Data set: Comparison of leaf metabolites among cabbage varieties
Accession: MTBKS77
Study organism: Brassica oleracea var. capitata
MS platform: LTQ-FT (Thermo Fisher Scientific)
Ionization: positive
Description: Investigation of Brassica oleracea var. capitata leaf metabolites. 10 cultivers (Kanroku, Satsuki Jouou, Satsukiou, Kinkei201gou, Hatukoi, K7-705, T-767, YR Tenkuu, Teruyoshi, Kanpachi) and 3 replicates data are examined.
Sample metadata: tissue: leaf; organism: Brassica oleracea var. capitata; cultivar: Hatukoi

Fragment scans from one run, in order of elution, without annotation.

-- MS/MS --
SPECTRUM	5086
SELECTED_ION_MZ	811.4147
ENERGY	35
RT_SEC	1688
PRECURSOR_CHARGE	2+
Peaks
666.1535;9
680.1085;44
680.9378;8
722.6321;11
736.6334;100
737.4587;21
788.1566;18
1065.5417;7
1164.5210;11
1165.5785;10

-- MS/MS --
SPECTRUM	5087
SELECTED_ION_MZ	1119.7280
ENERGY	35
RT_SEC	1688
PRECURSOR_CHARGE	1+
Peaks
634.4076;23
658.3643;46
795.4185;29
877.9943;31
883.4000;33
943.2819;13
949.1461;53
992.8947;16
994.2334;47
1084.5150;100

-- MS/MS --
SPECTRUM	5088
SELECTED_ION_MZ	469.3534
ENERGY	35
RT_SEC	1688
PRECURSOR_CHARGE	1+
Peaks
287.3570;29
327.1934;52
355.8023;44
357.4271;51
371.1163;53
381.0515;25
385.0471;36
398.3270;78
412.3881;50
451.3922;100

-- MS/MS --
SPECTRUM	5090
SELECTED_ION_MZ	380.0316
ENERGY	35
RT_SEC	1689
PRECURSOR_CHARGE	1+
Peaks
311.9103;100

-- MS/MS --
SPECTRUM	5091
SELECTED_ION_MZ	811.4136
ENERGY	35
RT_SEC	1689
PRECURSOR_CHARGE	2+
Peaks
666.0775;12
680.1170;51
680.9299;11
723.0406;12
736.6436;100
737.4849;26
788.1937;16
793.5536;11
1164.4803;16
1165.5156;14

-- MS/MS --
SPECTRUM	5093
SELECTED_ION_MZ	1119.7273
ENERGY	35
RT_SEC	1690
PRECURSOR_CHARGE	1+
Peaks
458.5385;28
574.7679;77
628.7338;18
763.4832;44
768.5134;34
795.1409;55
818.5569;56
957.2889;28
1007.3492;20
1055.2261;100

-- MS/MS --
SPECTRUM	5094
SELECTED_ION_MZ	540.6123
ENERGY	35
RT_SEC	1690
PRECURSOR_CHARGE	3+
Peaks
341.3023;34
377.7271;33
463.3295;29
491.1317;64
497.7975;47
507.3406;27
522.3210;100
523.1839;76
736.3275;96
950.4241;35

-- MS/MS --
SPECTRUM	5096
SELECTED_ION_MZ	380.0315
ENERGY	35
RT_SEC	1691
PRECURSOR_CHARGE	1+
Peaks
311.9294;100

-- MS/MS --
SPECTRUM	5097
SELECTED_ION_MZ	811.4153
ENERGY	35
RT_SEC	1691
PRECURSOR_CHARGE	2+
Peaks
666.1436;19
680.0782;74
680.9540;13
723.1230;14
736.3555;100
737.0563;91
788.0837;27
793.1761;15
1164.5620;23
1165.5908;15

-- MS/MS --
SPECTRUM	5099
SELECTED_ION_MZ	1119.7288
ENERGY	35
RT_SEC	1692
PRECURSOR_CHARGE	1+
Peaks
455.2372;36
682.5065;46
758.7679;42
788.2220;27
860.2479;42
877.2966;36
1023.7261;100
1037.4657;87
1090.9800;72
1101.2698;27

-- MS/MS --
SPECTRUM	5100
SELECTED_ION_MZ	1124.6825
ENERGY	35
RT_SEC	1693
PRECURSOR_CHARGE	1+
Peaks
863.4358;3
994.5464;7
995.5751;7
1037.6271;4
1065.6318;100
1066.5881;98
1095.6095;4
1096.6837;4
1105.6442;21
1106.6320;27

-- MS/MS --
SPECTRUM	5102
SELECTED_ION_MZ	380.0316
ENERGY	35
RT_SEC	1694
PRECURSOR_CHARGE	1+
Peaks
311.9456;100
